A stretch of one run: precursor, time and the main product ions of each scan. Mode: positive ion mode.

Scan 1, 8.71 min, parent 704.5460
392.2770=999
393.2794=257
299.2565=115
184.0728=98
136.0399=79
374.2743=48
197.0766=41

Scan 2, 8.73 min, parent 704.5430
392.2743=999
393.2765=250
184.0709=167
299.2550=95
374.2722=81
336.2604=61
335.2526=61
394.2804=54
154.0451=52

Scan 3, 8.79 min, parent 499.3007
499.3073=999
335.2191=150
237.1099=148
236.1285=147
121.0619=102
193.0898=82
181.0813=80
255.1121=72
195.0999=71
137.1397=66
210.1103=65
223.0971=58
145.1095=51
219.1389=49

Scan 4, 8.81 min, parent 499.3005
499.3033=999
335.2173=226
211.0976=78
137.0567=61
237.1049=58
336.2290=58
281.1312=57
212.1107=53
195.0963=48
93.0694=41
253.1463=41
109.0992=39
147.0779=38
443.2955=36

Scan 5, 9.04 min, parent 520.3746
520.3753=999
502.3581=323
503.3648=177
226.0854=87
123.0397=66
244.0931=63
239.1871=54
151.0724=48
214.0793=48
109.1002=47
79.0560=46
232.1003=43
127.0383=43
190.1188=42

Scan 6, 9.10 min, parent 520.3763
520.3738=999
502.3667=557
503.3691=156
244.0934=102
214.0868=79
232.0921=56
226.0880=51
265.1044=51
504.3727=48
200.0717=41
349.1800=34
178.0829=28
207.1110=28
136.0363=27

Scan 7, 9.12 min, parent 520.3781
520.3784=999
502.3699=652
226.0887=150
503.3673=137
244.0954=72
504.3749=61
214.0842=61
232.0956=59
233.0965=55
165.0939=46
205.1244=36
195.0966=36
139.0705=35
305.1308=35

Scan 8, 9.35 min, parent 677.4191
677.4154=999
231.1314=149
503.3927=141
291.1210=129
617.4005=128
293.1350=115
236.1327=107
195.0978=102
335.1395=101
445.2543=93
249.1510=88
618.4121=87
137.0550=83
219.1345=83

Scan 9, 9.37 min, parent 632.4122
632.4116=999
572.3978=245
211.0968=238
308.1473=238
293.1705=213
244.1286=171
630.3956=126
460.2661=121
181.0818=119
570.3613=118
309.1636=111
294.1761=90
573.3943=85
188.1383=77

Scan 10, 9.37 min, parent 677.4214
677.4237=999
617.4027=192
137.0600=128
506.2774=113
221.1135=97
135.1178=96
293.1320=91
193.0844=88
229.1221=88
109.1011=87
124.0882=87
675.4183=83
247.1345=81
557.3920=81

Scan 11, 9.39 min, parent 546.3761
546.3730=999
434.2510=318
185.0797=300
183.0606=258
377.1856=178
544.3640=174
137.0560=167
543.4326=116
165.0526=112
437.2081=103
205.0451=101
489.3170=86
277.1424=84
306.1269=83

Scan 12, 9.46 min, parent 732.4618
732.4616=999
306.1698=270
324.1730=104
260.1622=96
137.0577=81
184.0800=78
251.1229=77
366.1885=75
369.1520=73
256.1232=67
164.0805=66
367.1307=65
439.1998=65
672.4425=65

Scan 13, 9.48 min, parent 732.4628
732.4611=999
672.4382=199
306.1641=142
137.0538=141
123.0407=111
184.0711=96
307.1734=87
324.1729=87
288.1573=86
560.3160=86
730.4489=84
620.3304=72
329.1481=63
260.1611=60

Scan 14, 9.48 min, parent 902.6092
492.3049=999
493.3088=412
510.3207=169
494.3094=155
867.5875=135
902.6168=115
357.2732=110
511.3253=100
339.2646=73
137.0913=61
884.6234=60
123.0404=49
885.6074=48
512.3215=48

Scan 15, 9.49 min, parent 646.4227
646.4296=999
234.1467=302
280.1469=177
262.1425=161
179.1008=144
586.4058=140
207.1344=133
181.0807=125
278.1493=118
474.2873=106
534.3046=102
329.1499=96
219.1331=92
295.1448=88

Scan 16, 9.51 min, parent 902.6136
492.3094=999
493.3094=313
510.3212=90
884.5970=80
339.2660=78
866.5875=78
357.2757=76
902.6099=76
511.3212=60
885.6021=56
867.5950=46
358.2763=44
494.3230=40

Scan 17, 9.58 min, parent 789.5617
789.5670=999
184.0725=414
251.0795=83
357.2765=83
377.1862=80
185.0748=72
325.1199=62
237.1053=58
313.1726=55
293.1331=55
307.1205=53
127.0770=51
305.0141=51
399.2028=49

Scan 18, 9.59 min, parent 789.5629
789.5610=999
184.0703=712
357.2749=130
560.3923=84
358.2813=79
185.0722=69
253.1013=49
223.0912=49
415.2737=46
411.1996=41
329.1493=40
311.1830=40
397.1824=40
195.0556=38

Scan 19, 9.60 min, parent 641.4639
280.1511=999
298.1610=575
477.3158=274
262.1443=214
234.1474=205
311.1464=171
123.0407=148
235.1320=145
339.1403=143
281.1545=134
244.1338=122
237.1074=113
193.0848=105
365.1995=97

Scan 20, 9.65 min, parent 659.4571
659.4611=999
547.3349=351
181.0809=192
353.2037=167
599.4406=130
333.1402=119
417.2721=118
443.3132=107
267.1216=96
195.0990=94
463.2676=84
369.1834=84
123.0393=80
657.4822=79

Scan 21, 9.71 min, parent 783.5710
393.2950=999
413.2634=602
414.2633=233
394.3023=181
184.0737=108
391.2890=107
391.1674=63
279.1178=54
149.0211=52
395.2990=51
427.2329=50
297.1630=50
221.1179=48
323.1145=47

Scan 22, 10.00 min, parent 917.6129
527.2995=999
415.1726=824
471.2379=820
581.2389=496
637.2993=406
528.3036=345
472.2392=248
693.3553=223
416.1758=213
731.4107=211
675.3541=207
582.2407=202
563.2244=180
638.2968=156

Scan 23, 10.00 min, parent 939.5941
939.5884=999
528.2932=122
415.1671=73
935.6343=72
694.3528=71
750.4250=65
472.2359=61
527.2907=58
733.4050=58
473.2526=47
471.2340=46
227.1257=42
299.2001=40
582.2452=38

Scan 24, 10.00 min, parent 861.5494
415.1736=999
471.2377=771
527.3005=711
581.2360=325
416.1780=272
675.3474=241
563.2220=240
528.3146=206
472.2383=189
637.2978=178
619.2900=156
731.4128=150
861.5505=127
267.1193=100

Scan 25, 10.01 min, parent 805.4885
415.1713=999
527.2982=830
471.2373=744
416.1791=307
528.3032=266
472.2358=250
581.2373=222
563.2148=178
675.3502=175
564.2278=133
473.2321=121
149.0651=118
731.4144=109
803.5985=107

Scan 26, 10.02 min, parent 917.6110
527.2991=999
415.1746=787
471.2338=758
581.2363=519
637.2975=456
528.3021=333
416.1789=277
582.2387=256
675.3513=242
563.2258=238
693.3619=232
472.2398=232
731.4163=173
638.3013=143

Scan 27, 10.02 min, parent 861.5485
415.1741=999
527.2975=846
471.2385=779
581.2385=333
416.1739=298
472.2397=285
528.3011=183
637.3005=176
563.2285=167
675.3571=166
619.2921=165
582.2375=157
149.0608=125
731.4164=122

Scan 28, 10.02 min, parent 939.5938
939.5974=999
528.3010=80
583.2408=67
527.2967=65
751.4410=45
471.2429=43
415.1693=40
640.4356=38
472.2245=37
639.4028=37
593.3985=34
806.4868=31
416.1722=30
582.2529=30

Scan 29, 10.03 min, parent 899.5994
899.6027=999
219.1724=382
593.4016=102
220.1743=86
179.1019=48
423.2249=44
109.1022=42
155.0685=39
253.0937=38
226.1123=35
238.1024=35
409.2148=34
255.1225=31
179.0644=31

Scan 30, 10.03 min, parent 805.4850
415.1707=999
527.2952=760
471.2330=653
472.2348=385
528.3040=345
416.1768=329
619.2875=175
563.2224=149
731.3942=120
163.1113=104
209.0886=93
675.3578=92
417.1812=78
581.2275=78

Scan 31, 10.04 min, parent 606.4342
322.1644=999
276.1590=287
304.1557=214
434.2871=177
323.1691=166
606.4390=73
305.1563=64
235.1316=60
217.1231=57
546.4152=51
192.0662=50
280.1528=47
388.2886=44
435.2946=42

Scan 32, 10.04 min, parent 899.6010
899.6096=999
219.1741=460
594.4146=70
237.1106=64
681.4162=55
144.1164=53
437.1900=52
595.3894=52
475.2213=51
323.1612=49
131.0742=47
137.0572=47
521.2956=46
792.5889=44

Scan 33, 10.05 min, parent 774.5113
774.5104=999
334.1651=143
714.4984=132
193.0806=120
335.1664=103
277.1355=89
197.0756=84
497.2295=76
772.4966=75
139.1127=72
538.3555=66
411.2246=61
403.2839=60
441.2162=59

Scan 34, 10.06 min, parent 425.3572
425.3557=999
294.1389=102
223.0884=71
237.1062=69
181.0807=64
295.1473=51
119.0861=49
423.2455=41
247.1245=41
98.9901=40
180.0976=40
149.1330=40
215.1850=40
210.0879=39

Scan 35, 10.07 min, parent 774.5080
774.5155=999
714.4946=157
237.1057=91
306.1657=89
772.5065=83
332.1540=74
352.1693=69
335.1647=68
181.0846=65
455.2282=60
197.0768=57
191.0706=56
441.2310=55
184.0712=53

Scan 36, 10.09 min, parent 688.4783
688.4747=999
329.1533=177
325.1615=141
686.4513=125
308.1526=113
193.0832=98
255.1144=98
123.0427=93
181.0866=90
195.0954=90
211.0873=89
167.0688=84
628.4789=84
138.0601=81

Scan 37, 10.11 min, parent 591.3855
591.3853=999
177.0878=523
178.0870=476
211.0591=444
193.1189=432
213.0719=375
479.2643=356
533.3848=215
310.2062=188
419.2327=159
531.3716=154
294.1281=145
151.0419=137
123.0409=133

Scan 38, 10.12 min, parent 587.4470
177.0871=999
193.1175=321
309.1984=117
178.0894=111
281.1730=107
337.2325=97
335.2153=70
211.0566=63
213.0748=60
441.3198=51
237.1376=41

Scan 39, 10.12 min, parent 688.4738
688.4719=999
308.1532=140
686.4601=105
262.1460=102
249.1057=90
576.3610=87
329.1565=80
628.4449=79
267.1200=76
341.1517=71
234.1513=70
255.1167=68
309.1317=62
251.0887=58

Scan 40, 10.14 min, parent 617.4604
177.0874=999
193.1175=285
255.1184=145
193.0811=126
195.0956=124
281.1753=123
337.2407=120
387.1979=116
309.1987=100
282.1728=95
197.0780=92
265.1780=87
169.0875=83
123.0409=77

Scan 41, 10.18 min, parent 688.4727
688.4700=999
686.4593=122
251.0886=119
308.1440=96
628.4522=92
629.4481=70
290.1356=59
181.0843=51
576.3494=38
309.1513=36
329.1440=31
306.1334=31
262.1484=29
325.1666=29

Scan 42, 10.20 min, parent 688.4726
688.4752=999
628.4536=226
308.1478=221
251.0910=152
686.4677=106
516.3267=91
629.4578=73
576.3522=54
262.1421=44
123.0415=41
329.1573=39
305.1700=35
309.1574=34
216.1384=33

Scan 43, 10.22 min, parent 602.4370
602.4357=999
600.4269=214
490.3113=183
488.3020=115
491.3208=105
181.0830=92
209.0777=80
378.1823=64
314.1730=60
137.0579=59
546.3945=55
360.1750=51
416.2339=50
225.0779=47

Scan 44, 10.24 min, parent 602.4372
602.4409=999
490.3126=310
600.4249=139
491.3086=92
488.2966=79
376.1688=73
378.1869=55
197.0777=54
209.0804=45
97.0666=36
195.0957=36
377.1734=33
599.4592=31
131.0722=31

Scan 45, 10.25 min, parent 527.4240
527.4236=999
123.0417=126
267.1161=106
193.0839=93
179.1017=86
197.0766=82
210.0845=82
221.1135=76
197.1140=70
221.1496=68
312.1553=68
496.2724=66
355.1711=62
149.1329=60

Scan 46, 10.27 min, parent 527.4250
527.4224=999
268.1212=96
249.1059=93
253.1354=89
293.1016=82
211.0926=79
109.1008=77
207.1329=77
225.0700=76
283.1153=74
210.0819=73
137.1405=67
267.1217=67
157.0839=67

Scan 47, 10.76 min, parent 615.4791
177.0871=999
193.1204=583
337.2334=281
178.0868=178
223.0607=137
469.3441=135
309.2021=128
470.3592=100
223.0901=88
181.0801=84
241.0726=80
123.0418=72
137.0558=64
169.0509=60

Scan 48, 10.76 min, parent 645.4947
177.0874=999
337.2311=229
309.2065=207
193.1171=203
265.1754=167
137.0600=140
469.3433=82
178.0877=82
643.4999=67
194.1218=63
163.0745=57
329.1579=56
311.1321=54
337.1682=49

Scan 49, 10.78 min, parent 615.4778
177.0873=999
193.1194=485
337.2337=199
309.2021=119
178.0919=107
195.0629=77
469.3507=70
181.0795=64
123.0420=62
193.0828=47
169.0475=45
338.2327=41
470.3521=41

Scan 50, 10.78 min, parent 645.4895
177.0879=999
337.2343=224
193.1188=194
265.1759=184
309.2026=147
266.1803=82
209.0778=75
643.5252=50
237.1472=44
338.2379=44
497.3904=43
255.1150=42
461.3596=42
269.1303=40

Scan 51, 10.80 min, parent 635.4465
635.4479=999
633.4411=246
523.3173=154
181.0825=77
255.1154=71
277.1813=70
522.3228=69
291.1161=68
195.1040=66
521.3179=66
267.1220=65
577.3782=64
354.1593=58
343.1776=56

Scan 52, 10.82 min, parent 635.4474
635.4481=999
633.4290=349
523.3265=190
521.3031=160
181.0836=133
255.1157=121
524.3340=107
137.0571=95
237.1079=94
321.1628=77
263.1254=75
387.1958=70
221.1453=69
123.0401=65

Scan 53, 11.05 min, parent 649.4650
649.4585=999
647.4412=341
537.3386=337
213.0753=274
286.1415=210
190.1231=92
434.2848=83
350.1530=79
304.1502=73
229.0643=72
269.0962=71
211.0590=65
276.1547=64
462.2838=64

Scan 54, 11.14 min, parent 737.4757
737.4803=999
308.1476=173
181.0791=100
197.0806=86
735.5518=69
195.1007=67
517.4226=63
375.3177=60
439.2268=58
363.1778=57
735.5177=56
385.1797=55
409.2243=55
233.0800=55

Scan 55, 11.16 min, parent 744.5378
744.5319=999
742.5132=240
684.5187=188
308.1469=186
309.1500=136
193.0813=112
255.1203=90
283.1177=90
742.5679=87
181.0859=82
329.1571=76
427.1945=76
572.3967=76
460.2635=73

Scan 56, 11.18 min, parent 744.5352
744.5351=999
308.1483=165
385.1759=137
255.1164=134
742.5264=132
684.5231=97
221.1136=96
123.0413=96
572.3866=94
415.1874=83
306.1241=77
632.4199=76
341.1592=66
207.0977=65

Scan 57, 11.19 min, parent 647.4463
647.4454=999
475.2923=220
211.0586=213
137.0561=185
213.0741=156
329.1628=146
535.3057=138
535.3395=131
587.4313=129
325.1528=119
223.0914=112
237.1058=109
123.0435=102
251.1165=96

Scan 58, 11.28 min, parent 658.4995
658.4985=999
656.4825=543
546.3727=176
544.3533=168
123.0413=142
253.1027=130
434.2521=129
137.0564=126
329.1570=115
349.1649=110
239.0860=108
181.0841=108
545.3510=93
221.1058=92

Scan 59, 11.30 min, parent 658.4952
658.5018=999
656.4836=495
544.3571=226
546.3764=123
137.0569=105
547.3755=89
183.0639=86
179.0701=78
341.1609=77
432.2347=74
239.0882=73
313.1594=63
195.1069=61
329.1557=59

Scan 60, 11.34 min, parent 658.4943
658.4921=999
656.4796=288
546.3685=199
544.3510=100
547.3794=88
434.2443=77
329.1490=54
123.0407=54
193.0792=51
432.2340=42
137.0587=41
209.0751=39
197.0761=38
313.1628=36

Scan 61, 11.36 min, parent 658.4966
658.4944=999
546.3705=205
656.4790=200
434.2454=100
544.3511=70
547.3735=59
197.0769=43
545.3547=36
209.0739=35
329.1557=35
416.2425=34
123.0409=33
137.0542=32
183.0602=31

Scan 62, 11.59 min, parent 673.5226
177.0876=999
337.2338=365
265.1762=211
193.1194=203
178.0916=166
338.2311=83
425.3231=83
355.2562=77
497.3804=71
137.0586=65
265.1464=61
153.0483=60
179.0753=60
285.1858=57

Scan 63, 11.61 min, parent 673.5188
177.0878=999
337.2340=508
193.1184=280
338.2376=205
265.1743=200
425.3214=101
124.0817=95
497.3793=91
409.2859=77
249.1350=76
137.0561=68
179.1047=68
353.2563=68
266.1737=67

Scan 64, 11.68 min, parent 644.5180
177.0867=999
193.1196=563
337.2341=323
338.2408=259
497.3825=164
178.0917=157
265.1724=90
194.1162=86
284.2782=69
414.3277=59
641.3210=58
355.2453=56
211.1320=54
353.2604=51

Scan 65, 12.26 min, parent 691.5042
691.5021=999
689.4877=259
577.3593=138
579.3751=135
181.0829=104
255.1164=101
329.1487=101
197.0740=86
253.1037=81
195.0984=80
269.1289=72
295.1034=70
337.1489=66
137.0553=65

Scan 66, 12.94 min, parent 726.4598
685.4304=999
686.4350=485
687.4352=122

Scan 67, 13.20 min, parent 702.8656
226.9505=999
362.9215=180
158.9602=122
227.9561=100
294.9408=90
137.0618=59
253.0705=56
173.0219=53
226.0450=52
328.2306=52
617.3622=49
269.0795=48
463.9586=48
699.6267=46

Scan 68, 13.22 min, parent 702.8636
226.9496=999
362.9224=138
158.9607=117
294.9357=107
227.9439=81
228.9548=67
362.8652=67
430.9156=62
296.9867=50
234.1064=47
123.0404=46
444.2015=44
449.2284=44
227.9073=43

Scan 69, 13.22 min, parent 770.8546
226.9518=999
362.9258=381
430.9117=220
158.9617=216
294.9366=216
90.9769=64
242.9268=64
271.1151=59
329.1423=58
383.0975=58
437.1887=58
399.8594=56
325.9834=51
446.0127=51

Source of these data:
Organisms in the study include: Homo sapiens, Bacteria
Mass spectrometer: Orbitrap Fusion
Preparation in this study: Fecal samples; TMT MS3 quantitative proteomics on Orbitrap Fusion; metabolomics by LC-MS/MS on Bruker Maxis qTOF.
Title: UC Severity Multiomics MSV000082094
Keywords: Ulcerative Colitis, Metaproteomics, Quantitative Proteomics
